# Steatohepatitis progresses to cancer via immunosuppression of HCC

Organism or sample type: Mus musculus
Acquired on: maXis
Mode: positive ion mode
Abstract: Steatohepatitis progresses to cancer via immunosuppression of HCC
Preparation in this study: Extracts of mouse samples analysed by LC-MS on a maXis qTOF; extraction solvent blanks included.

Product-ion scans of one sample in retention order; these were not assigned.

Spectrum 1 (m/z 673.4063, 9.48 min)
VERY STRONG [>50%]: 673.3990. STRONG [20-50%]: 357.2028 671.3943 339.1937 355.1966. MEDIUM [5-20%]: 375.2071 499.3703 373.1969 670.3759 359.2058 371.1813 335.2122 671.3329 374.1983 653.4398 361.2310 477.4030 670.4641 75.0258 341.2046 337.3054 657.3699 195.1187 117.0765 225.1418 337.1784 358.2090 497.3530 502.1550 337.2025 345.2369 301.2148 308.1345 347.2608 670.5476 195.0968.

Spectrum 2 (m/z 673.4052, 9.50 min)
VERY STRONG [>50%]: 673.4080 671.3908 357.2060. STRONG [20-50%]: 671.4443 339.1928 321.1804 358.2106 359.2152 355.1859. MEDIUM [5-20%]: 373.2040 497.3609 670.4712 498.3644 347.2584 670.3355 341.1993 341.2118 273.2292 315.1954 337.1750 132.1021 323.1991 671.2700 376.2094 573.4421 253.2063 497.3083 353.1725 283.2073 347.1909 613.7085 129.1000 375.2194 619.2315 208.1290 255.2059.

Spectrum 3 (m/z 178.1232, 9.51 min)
VERY STRONG [>50%]: 178.1220. MEDIUM [5-20%]: 165.0930.

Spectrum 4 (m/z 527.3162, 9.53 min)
VERY STRONG [>50%]: 527.3177. STRONG [20-50%]: 227.1096 525.2997 524.3732 239.1036. MEDIUM [5-20%]: 341.3044 228.1087 301.2186 362.2515 225.0864 253.1991 357.1839 184.0713 224.0917 140.0682 81.0712 147.0816 215.1882 226.0960 123.1130 162.0222 193.1225 253.1282 379.2660 482.3098 132.0970 525.5497 109.0270 176.1124 383.2728 525.3970 216.2006 166.0840 297.1775 302.2156 105.0725.

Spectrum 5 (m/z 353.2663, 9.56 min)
VERY STRONG [>50%]: 353.2654. STRONG [20-50%]: 316.1038. MEDIUM [5-20%]: 263.2419 351.2497 334.1151 121.1052 217.1572 257.1659 293.6920 328.1770 351.2014 238.1864 305.2458 182.0515 322.1625 160.1253 197.0960 85.1026 129.0382 140.0721 245.2282 334.2842 300.6931 328.8890 331.1989 221.1882 335.2586 300.1670 305.2103 119.0815 181.1605 196.0454 204.8906 333.1988. WEAK [<5%]: 291.2315 95.0843.

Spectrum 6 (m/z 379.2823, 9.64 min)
VERY STRONG [>50%]: 379.2790. STRONG [20-50%]: 377.2657. MEDIUM [5-20%]: 155.0114 376.7716 340.2374 121.1000 329.2153. WEAK [<5%]: 221.1345 135.1132 312.1824 347.3104 269.1856 376.2752 98.1061 83.0473 149.1381 345.1682 364.2990 98.9827 175.1459 371.2312 202.0561 291.2784 271.9550 145.0812 359.1690 183.1189 273.2557 339.2214 343.2931 358.2334 361.1640 148.0021 363.1925 244.1064 263.2025.

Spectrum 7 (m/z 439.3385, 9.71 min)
VERY STRONG [>50%]: 439.3376. WEAK [<5%]: 305.2411 132.1021 116.0721 437.3181 147.1217 437.2801 339.2235 395.3343 86.1034 173.0925 83.0846 121.0987 414.1190 279.1927 391.0171 241.1546 385.2863 110.1054 131.0830 239.2625 405.3325 413.2202 97.1009 118.0858 219.1375 398.1020 159.1166 317.1951 321.2492 416.2814 437.2255 355.1416 385.3201 193.1239 266.0449.

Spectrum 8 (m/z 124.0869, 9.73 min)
VERY STRONG [>50%]: 124.0876. MEDIUM [5-20%]: 94.0643.

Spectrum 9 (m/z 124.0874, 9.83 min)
VERY STRONG [>50%]: 124.0875. WEAK [<5%]: 107.0591.

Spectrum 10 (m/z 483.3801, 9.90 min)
VERY STRONG [>50%]: 483.3775. MEDIUM [5-20%]: 481.3662 481.3125. WEAK [<5%]: 383.3333 480.3150 367.3501 465.2914 265.2545 419.2993 235.1379 183.0661 190.1376 209.1357 239.1039 341.2939 425.2805 170.0833 336.1400 130.0531 208.1332 341.1924 384.3232 481.4140 116.0692 194.1284 316.1552 355.2593 184.0852 202.0820 372.0371 433.3101 441.2977 301.2108 385.3261 425.2342 474.3633.

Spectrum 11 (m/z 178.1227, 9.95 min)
VERY STRONG [>50%]: 178.1244. MEDIUM [5-20%]: 120.0558 119.0463 155.9747 119.0625 163.0797.

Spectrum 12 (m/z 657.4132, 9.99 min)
VERY STRONG [>50%]: 657.4055 339.1919 655.3953. STRONG [20-50%]: 655.4578. MEDIUM [5-20%]: 321.1796 357.2010 340.1969 654.4509 355.1862 322.1869 358.2033 655.3306 359.2139 341.2083 654.3702 337.1781 639.4603. WEAK [<5%]: 353.1752 323.1999 255.2061 317.2112 111.0830 373.1982 653.4476 505.4101 140.0644 577.4811 636.4627 603.8997 356.1906 641.5043 545.3033 564.3604 623.4859 337.2704 301.2254.

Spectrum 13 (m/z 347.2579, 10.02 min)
VERY STRONG [>50%]: 345.2400. STRONG [20-50%]: 219.1037 331.1730. MEDIUM [5-20%]: 95.0856 231.0592 334.1146 287.2742 295.3425 308.6869 325.2066 339.2205 238.9856.

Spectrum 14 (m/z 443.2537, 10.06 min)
VERY STRONG [>50%]: 443.2539. MEDIUM [5-20%]: 441.3036 427.3700 441.2498. WEAK [<5%]: 441.3665 441.2097 135.0961 176.9891 387.3045 118.0845 301.2887 339.2262 81.0721 97.0661 97.0916 133.0660 205.1218 241.1107 165.0961 128.0385 144.0773 300.2738 212.1102 219.1781 298.2718 327.1876 369.1922 141.0871 155.1210 161.1293 226.1554 109.0996 279.2215 192.1750 353.3220 355.8424.

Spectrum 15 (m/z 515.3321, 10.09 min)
VERY STRONG [>50%]: 513.3192 515.3318. STRONG [20-50%]: 234.0902. MEDIUM [5-20%]: 463.2663 462.2681 356.2693 227.1377. WEAK [<5%]: 480.2746 117.0695 482.3017 337.2486 217.0835 232.1310.

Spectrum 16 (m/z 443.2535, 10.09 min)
VERY STRONG [>50%]: 443.2537. MEDIUM [5-20%]: 441.2929 427.3549 176.9960. WEAK [<5%]: 441.3362 440.1307 252.2653 409.3135 141.8250 275.2352 300.2889 428.3637 195.1342 310.2797 161.0646 172.1151 357.2356 149.0960 179.1871 219.2176 282.2722 336.2408 366.3674 85.0301 167.0755 183.0862 193.0543 331.2279 336.3025 340.2979 206.1668 255.1601 384.3290 134.1004 231.1196 339.2267.

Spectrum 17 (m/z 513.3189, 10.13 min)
VERY STRONG [>50%]: 513.3228. MEDIUM [5-20%]: 462.2726 511.2982 235.0916 511.3364 510.4325 510.3199 337.2538 234.0856 204.0905 258.9458 227.1433 199.0218 265.1295 186.0715 257.1431. WEAK [<5%]: 289.1880 81.0699 353.0884 122.1028 475.3735 255.2102 356.2719 455.2474 111.0440 191.0973 201.0900 261.2199 348.1950 165.0881 206.1736 347.1703 367.2772 511.4154 126.0244 339.2085.

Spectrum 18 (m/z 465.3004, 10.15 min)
VERY STRONG [>50%]: 465.2992. STRONG [20-50%]: 341.3044 427.3517 183.0432. MEDIUM [5-20%]: 165.0904 342.3074 155.0134 311.2533 463.3246 445.3666 449.3023 167.0966 299.3027 445.4027. WEAK [<5%]: 220.1203 419.3936 463.3831 153.1324 287.8852 445.3321 446.3563 85.1034 172.9975 202.0981 233.1519 237.0126 249.1824 447.3879 125.1323 173.0459 197.1331 199.1504 221.2248 421.3189 167.0731 255.2219.

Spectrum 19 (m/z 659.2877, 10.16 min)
VERY STRONG [>50%]: 659.2903. STRONG [20-50%]: 657.4133. MEDIUM [5-20%]: 339.1947 656.3975 321.1826. WEAK [<5%]: 340.2003 341.2074 357.2058 338.1844 657.3464 655.4210 656.4676 133.1016 345.2101 355.1841 638.4419 656.4987 359.1985 339.1481 319.2165 375.2170 643.3855 640.4549.

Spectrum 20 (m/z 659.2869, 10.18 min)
VERY STRONG [>50%]: 659.2869. STRONG [20-50%]: 657.4133. MEDIUM [5-20%]: 339.1966 357.2006 321.1829. WEAK [<5%]: 656.4011 340.1940 341.2104 338.1812 655.3975 337.1840 355.1895 277.2159 358.2083 147.1177 639.3034 655.4963 527.0196 642.4116 356.1888 656.4902 577.4925 121.1037 657.5284 123.1171 345.2426 232.2770 629.6889 354.1747.

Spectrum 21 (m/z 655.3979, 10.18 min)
VERY STRONG [>50%]: 637.3056 655.3924. STRONG [20-50%]: 339.1950 337.1799 653.4329 638.3069 581.2462. MEDIUM [5-20%]: 653.3896 321.1849 357.2005 355.1862 340.1974 341.2072 582.2327 358.2073 525.1823 652.4648 393.0818 337.0195 338.1830 133.1001. WEAK [<5%]: 301.2093 583.2422 635.4251 605.4124 317.2196 318.2129 377.3385 253.1990 353.1619.

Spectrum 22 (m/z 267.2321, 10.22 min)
VERY STRONG [>50%]: 221.1912 95.0895 267.2349 123.1159 203.1807 249.1740 165.1210 238.1261 85.0987 137.0929 139.1109. STRONG [20-50%]: 211.1657 187.0887 222.1932 220.9039 83.0836 176.2204 151.1002 185.1284 147.1170 178.0321 226.0890.

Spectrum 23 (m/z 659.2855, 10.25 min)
VERY STRONG [>50%]: 659.2888. STRONG [20-50%]: 657.4132. MEDIUM [5-20%]: 339.1906 357.2048 656.4058 337.1762 321.1812. WEAK [<5%]: 340.1965 341.2084 359.2176 656.4810 355.1828 655.3887 358.2035 655.4521.

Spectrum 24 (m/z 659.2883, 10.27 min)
VERY STRONG [>50%]: 659.2881 657.4107. STRONG [20-50%]: 339.1931 357.2047 656.3998 337.1772. MEDIUM [5-20%]: 341.2043 321.1817 322.1891 338.1801 358.2083 340.1974 656.4950 355.1894 339.1422. WEAK [<5%]: 323.1986 343.2118 655.3876 559.4641 640.4517 655.4639.

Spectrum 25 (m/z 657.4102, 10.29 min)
VERY STRONG [>50%]: 657.4120 337.1777 655.3936. STRONG [20-50%]: 339.1909 357.2020. MEDIUM [5-20%]: 341.2097 338.1799 655.4812 340.1918 654.3802 321.1810 654.4484 355.1880 637.3051. WEAK [<5%]: 337.0245 358.2083 638.3185 140.0692 342.2104 557.4554 301.2125 331.1898.

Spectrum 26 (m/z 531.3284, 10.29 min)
VERY STRONG [>50%]: 531.3279 251.0909. MEDIUM [5-20%]: 529.3811 529.3239 239.1060 252.0899. WEAK [<5%]: 217.1563 529.4310 187.1190 493.3174 277.2200 495.3544 303.2277 182.8200 191.1761 263.1390 447.2520 528.3384 269.1648 437.2327 528.4037 167.0890 167.1142 167.1411 233.1758.

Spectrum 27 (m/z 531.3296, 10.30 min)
VERY STRONG [>50%]: 531.3303. STRONG [20-50%]: 251.0895. MEDIUM [5-20%]: 529.3523 529.3973 528.3712 252.0968. WEAK [<5%]: 529.3055 476.3405 151.1113 432.3459 516.4281 528.4058 291.2336 279.2216 233.1881 277.2088 451.2572 207.1784 239.1172 389.3966 193.0132 255.0480 207.1445 220.1830 251.0511 279.1641 437.3888 282.2370 476.1316.

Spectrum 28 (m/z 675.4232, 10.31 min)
VERY STRONG [>50%]: 675.4178 673.4044 357.2037. STRONG [20-50%]: 673.4907 672.3939 355.1909 672.4641. MEDIUM [5-20%]: 358.2121 501.3969 147.1159 658.4689 279.2362 373.1959 637.3118 375.2181 329.1775 321.1753 339.1890 371.1781 647.4036 185.1330 672.5237 323.2047 341.2036 660.4210 380.2597 648.3872 295.1991 301.2076 359.2054 80.9485 138.1015 223.1617 377.2308 499.3810 581.2360.

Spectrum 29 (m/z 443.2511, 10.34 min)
VERY STRONG [>50%]: 443.2513. MEDIUM [5-20%]: 441.3346 427.3570 205.1286 165.0891 439.1349 300.2920 424.4164 251.2407. WEAK [<5%]: 97.0989 211.1341 177.0009 287.2650 199.1125 441.2608 205.1015 259.1690 181.1588 348.1009 440.1476 95.0834 130.0525 155.0025 155.0809 159.1165 221.1858 342.2414 371.2206 441.3923 169.0887 261.1868 145.0646 186.1021 189.1700 167.0727 343.2039.

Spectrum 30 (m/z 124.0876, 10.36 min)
VERY STRONG [>50%]: 124.0882. MEDIUM [5-20%]: 124.0405 123.0937.
